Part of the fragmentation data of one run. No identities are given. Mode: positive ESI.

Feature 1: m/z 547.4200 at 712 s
487.4358   1000 / 397.3250   680 / 364.7369   513 / 259.1378   436 / 133.1045   423 / 507.3333   423 / 494.8395   346 / 505.3238   346 / 256.9454   308 / 488.2883   295 / 348.2455   282 / 254.1255   269 / 329.2454   269 / 395.2298   269

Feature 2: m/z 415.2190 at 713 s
375.2813   1000 / 203.0796   752 / 374.2474   604 / 80.0595   413 / 301.2228   413 / 173.0597   383 / 224.0356   368 / 268.9950   354 / 331.1725   354 / 247.0864   339 / 109.0977   324 / 399.0148   324 / 261.1268   309 / 334.1815   309

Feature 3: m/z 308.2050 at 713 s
267.0044   1000 / 250.9661   584 / 268.0171   438 / 251.9688   362 / 272.0306   327 / 121.1003   286 / 98.9885   275 / 138.0580   245 / 135.0808   210 / 267.9958   210 / 269.0063   193 / 291.2207   187 / 208.1045   175 / 107.0833   164

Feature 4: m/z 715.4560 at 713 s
715.4626   1000 / 243.8141   149 / 561.2927   125 / 443.8123   121 / 325.1130   109 / 672.4274   109 / 377.1726   96 / 356.2810   93 / 442.1418   90 / 618.4886   84 / 248.9457   81 / 547.1861   81 / 192.9381   78 / 285.2879   75

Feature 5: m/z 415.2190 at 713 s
397.3163   1000 / 374.2560   577 / 357.0793   423 / 125.1341   410 / 167.1465   372 / 229.0513   359 / 297.2307   346 / 134.0966   333 / 125.9328   321 / 215.1106   321 / 399.0103   308 / 145.0678   295 / 268.9990   295 / 373.2319   282

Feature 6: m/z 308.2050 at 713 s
250.9714   1000 / 266.9922   857 / 268.0051   720 / 267.0027   594 / 155.0946   560 / 184.1191   530 / 308.2023   520 / 222.1174   380 / 173.0997   360 / 221.1164   300 / 233.1185   290 / 205.1245   270 / 223.1009   270 / 250.1297   270

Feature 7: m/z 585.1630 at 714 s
278.1835   1000 / 228.1298   786 / 236.8873   738 / 169.0514   691 / 249.1140   666 / 565.4927   666 / 201.1149   572 / 394.2745   572 / 199.1157   547 / 359.1572   547 / 315.1483   524 / 176.1472   500 / 263.1297   500 / 523.3826   500

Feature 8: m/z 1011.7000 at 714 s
1011.6924   1000 / 693.6992   172 / 582.4575   132 / 984.5106   132 / 757.1913   100 / 909.9112   82 / 971.8585   82 / 930.9368   79 / 819.4376   71 / 500.3581   64 / 868.5937   64 / 953.9906   64

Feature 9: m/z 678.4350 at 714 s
295.2840   1000 / 436.1185   782 / 661.3518   764 / 561.1268   636 / 233.1852   600 / 401.3144   582 / 373.1608   545 / 375.2081   545 / 433.0010   545 / 646.9042   509 / 672.6098   473 / 259.1175   454 / 432.2163   436 / 327.1574   418

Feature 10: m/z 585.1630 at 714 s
523.3704   1000 / 386.2271   924 / 549.3127   894 / 341.1959   545 / 223.0386   470 / 443.2008   470 / 169.1635   409 / 568.3087   409 / 187.1418   394 / 189.1459   379 / 568.3860   348 / 236.9440   333 / 255.0200   318 / 340.1926   318

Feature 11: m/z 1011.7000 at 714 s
912.5079   1000 / 830.3539   351 / 684.2791   311 / 927.5310   297 / 298.8697   284 / 659.1379   284 / 959.1353   284 / 768.2085   270 / 667.8563   243

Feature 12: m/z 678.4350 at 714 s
655.7415   1000 / 561.1254   893 / 437.2272   500 / 463.2738   464 / 199.0389   447 / 183.0071   429 / 512.2649   411 / 547.1000   393 / 435.1939   375 / 293.2285   357 / 297.2766   357 / 361.9457   357 / 384.9031   357 / 247.1444   339

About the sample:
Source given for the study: cover crops
Preparation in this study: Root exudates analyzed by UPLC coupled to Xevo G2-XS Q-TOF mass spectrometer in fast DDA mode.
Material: root exudate
Dataset: CoverCrop RootExudates LCMS/MS DDA
Keywords: cover crops
